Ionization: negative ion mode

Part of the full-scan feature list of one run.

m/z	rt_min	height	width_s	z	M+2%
98.967	8.59	2.9e6	22	-	-
318.065	8.59	1.1e6	18	-	-
334.047	8.59	7.1e5	36	-	-
134.988	8.59	5.9e5	7	-	-
293.041	8.59	5.8e5	10	-	-
135.025	8.64	9.1e5	7	-	-
118.051	8.64	6.6e5	10	-	-
161.010	8.67	2.7e6	41	-	-
313.024	8.67	1.2e6	11	1	-
246.026	8.67	6.8e5	12	-	-
130.051	8.69	1.2e6	7	-	-
292.073	8.69	5.7e5	12	1	38
201.052	8.72	2.6e6	13	1	-
135.025	8.72	1.0e6	7	-	-
163.074	8.72	6.0e5	18	-	-
308.100	8.74	7.6e5	14	1	-
327.058	8.74	1.2e6	16	1	6
345.076	8.74	6.6e5	12	1	-
134.989	8.74	5.7e5	7	-	-
136.034	8.76	6.3e6	12	-	-
135.036	8.76	6.5e5	16	-	-
171.007	8.79	6.6e5	15	-	-
439.150	8.83	6.4e5	13	1	3
309.064	8.84	8.7e6	12	-	-
129.020	8.84	5.8e6	6	-	-
195.052	8.84	3.5e6	13	1	-
308.068	8.84	2.4e6	11	-	-
94.981	8.84	2.2e6	18	-	-
99.009	8.84	1.8e6	9	-	-
311.062	8.84	7.4e5	12	-	-
165.041	8.86	1.8e7	15	1	-
145.009	8.86	5.9e5	7	-	-
339.075	8.89	2.5e6	10	1	-
310.068	8.89	8.6e5	11	-	-
365.054	8.89	8.5e5	15	1	-
338.079	8.89	6.5e5	10	-	-
664.121	8.91	9.6e5	12	1	9
145.009	8.94	6.7e5	13	-	-
383.048	8.94	5.9e5	15	-	-
94.981	8.96	2.7e6	7	-	-
71.014	8.96	7.8e5	16	-	-
353.054	8.99	1.6e6	24	-	-
265.057	8.99	7.0e5	16	-	-
226.997	9.01	7.8e6	34	1	32
99.009	9.01	2.1e6	7	-	-
319.049	9.08	4.1e6	7	1	7
346.057	9.08	1.0e6	11	-	-
375.039	9.09	3.8e6	7	1	4
349.060	9.09	2.1e6	9	1	-
318.053	9.09	1.1e6	7	-	-
393.049	9.11	1.8e6	8	1	6
145.062	9.11	1.5e7	9	1	-
367.053	9.11	1.1e7	9	1	4
129.020	9.11	6.5e6	51	-	-
374.043	9.11	1.2e6	20	-	-
189.004	9.11	1.0e6	7	-	-
127.052	9.11	9.5e5	15	-	-
522.089	9.11	5.8e5	11	1	5
365.037	9.13	8.4e5	10	1	-
87.009	9.14	7.3e6	6	-	-
192.024	9.14	8.6e5	27	-	-
124.008	9.14	6.2e5	12	-	-
175.084	9.16	4.4e6	4	-	-
838.145	9.16	1.7e6	9	1	-
437.022	9.16	5.7e5	10	-	-
174.018	9.18	6.2e6	31	-	-
86.001	9.18	1.2e6	7	-	-
73.029	9.18	6.3e5	9	-	-
87.009	9.21	1.3e7	6	-	-
127.004	9.21	4.6e6	7	-	-
71.014	9.21	2.3e6	9	-	-
175.020	9.23	8.3e7	6	1	-
351.073	9.23	3.9e6	4	-	-
351.043	9.23	3.6e6	4	1	-
352.052	9.23	2.3e6	4	-	-
211.002	9.23	1.3e6	15	-	-
112.988	9.23	8.5e5	47	-	-
117.008	9.23	6.0e5	6	-	-
354.066	9.23	6.0e5	20	-	-
175.029	9.26	1.5e8	6	-	-
375.013	9.26	5.8e5	4	-	-
319.048	9.26	5.7e5	4	-	-
311.061	9.26	5.6e5	4	-	-
131.035	9.28	1.3e6	26	-	-
113.025	9.31	4.6e6	26	-	-
86.001	9.31	2.4e6	7	-	-
83.014	9.31	1.0e6	31	-	-
131.046	9.31	6.4e5	9	-	-
175.025	9.33	3.4e9	25	1	1
351.058	9.33	1.4e8	22	1	-
115.004	9.33	6.6e7	26	-	-
87.009	9.33	1.8e7	20	-	-
176.090	9.33	9.7e5	17	-	-
373.040	9.35	6.0e6	25	-	-
114.020	9.35	4.5e6	16	-	-
350.051	9.35	6.3e5	7	-	-
362.038	9.37	6.7e6	16	1	3
375.004	9.37	2.3e6	25	1	2
186.005	9.38	1.8e7	16	1	-
360.047	9.38	4.4e6	38	-	-
353.063	9.38	4.1e6	23	-	-
175.091	9.38	3.3e6	10	-	-
86.001	9.38	2.2e6	13	-	-
393.014	9.38	1.5e6	4	-	-
253.003	9.38	1.3e6	14	-	-
389.014	9.38	9.0e5	12	-	-
175.119	9.38	8.0e5	9	-	-
154.999	9.38	7.9e5	7	-	-
88.012	9.38	7.2e5	6	-	-
234.992	9.38	6.1e5	12	-	-
127.004	9.40	9.1e6	23	-	-
116.007	9.40	3.8e6	23	1	-
178.033	9.40	3.1e6	26	-	-
175.019	9.43	9.1e7	6	-	-
175.031	9.43	6.6e7	6	-	-
175.087	9.43	1.3e7	16	-	-
351.074	9.43	3.7e6	4	-	-
351.043	9.43	3.3e6	4	-	-
373.030	9.43	8.5e5	3	-	-
359.044	9.45	3.1e7	39	-	-
111.009	9.45	2.1e6	69	-	-
85.030	9.45	1.7e6	34	-	-
101.025	9.45	1.3e6	63	-	-
549.059	9.45	9.7e5	16	1	8
361.049	9.45	9.2e5	36	-	-
535.076	9.45	6.2e5	11	-	-
358.048	9.48	7.4e6	39	-	-
99.009	9.48	2.3e6	15	-	-
349.060	9.48	2.0e6	12	1	-
351.081	9.48	8.2e5	22	-	-
175.018	9.50	1.8e7	9	-	-
175.030	9.52	7.4e7	6	-	-
175.032	9.52	5.3e7	6	-	-
175.034	9.52	2.3e7	4	-	-
351.073	9.52	2.1e6	6	-	-
211.002	9.55	5.9e5	6	-	-
504.092	9.55	5.8e5	10	1	-
351.043	9.57	2.1e6	4	-	-
175.001	9.57	1.6e6	6	-	-
359.059	9.57	1.4e6	4	-	-
105.019	9.57	1.4e6	91	-	-
359.028	9.57	1.1e6	4	-	-
373.030	9.57	8.1e5	4	-	-
136.034	9.57	7.3e5	10	-	-
187.009	9.57	6.8e5	9	-	-
254.992	9.57	6.2e5	6	-	-
306.078	9.60	2.1e7	13	1	4
128.036	9.60	2.8e6	6	-	-
99.009	9.62	1.8e6	13	-	-
117.020	9.62	1.3e6	47	-	-
75.009	9.62	1.1e6	42	-	-
534.124	9.67	2.3e6	16	-	-
174.961	9.67	1.9e6	4	-	-
214.049	9.67	6.4e5	12	-	-
128.036	9.72	8.2e6	7	1	-
96.970	9.72	2.2e6	9	-	-
152.060	9.72	1.1e6	12	-	-
102.056	9.72	1.1e6	13	-	-
112.988	9.72	7.2e5	7	-	-
146.046	9.74	6.7e7	13	1	1
367.053	9.77	1.4e7	58	1	-
129.020	9.77	7.2e6	6	-	-
305.052	9.77	6.9e5	21	-	-
182.059	9.79	2.2e6	16	1	-
244.060	9.79	1.8e6	16	-	-
161.010	9.79	9.2e5	98	-	-
94.981	9.82	2.7e6	6	-	-
319.049	9.82	1.5e6	13	-	-
147.030	9.84	7.3e6	29	-	-
174.041	9.84	5.3e6	12	-	-
174.965	9.84	1.2e6	10	-	-
99.009	9.87	1.5e6	6	-	-
132.031	9.87	1.2e6	7	-	-
94.981	9.92	2.4e6	4	-	-
137.041	9.92	9.8e5	12	-	-
175.035	9.94	1.1e6	12	-	-
392.053	9.99	7.2e5	37	-	-
361.023	9.99	6.5e5	27	-	-
347.040	10.01	8.4e6	11	1	4
343.021	10.03	4.9e6	9	1	4
171.007	10.04	2.2e7	12	1	-
94.981	10.04	2.7e6	9	-	-
75.009	10.04	2.1e6	9	1	-
78.959	10.04	5.6e5	12	-	-
375.039	10.06	3.6e6	37	-	-
391.034	10.06	2.4e6	42	1	-
363.035	10.06	1.8e6	12	1	-
277.057	10.06	1.4e6	21	1	2
127.004	10.06	1.0e6	34	-	-
381.045	10.06	9.4e5	13	-	-
112.988	10.06	7.3e5	15	-	-
395.065	10.09	2.1e6	42	1	-
99.009	10.09	1.8e6	6	-	-
164.057	10.09	1.4e6	21	1	-
377.054	10.09	6.6e5	21	1	-
426.023	10.13	3.8e6	15	1	4
175.034	10.14	7.0e5	15	-	-
101.025	10.16	1.2e6	18	-	-
175.018	10.16	8.8e5	9	-	-
393.049	10.18	2.6e6	43	-	-
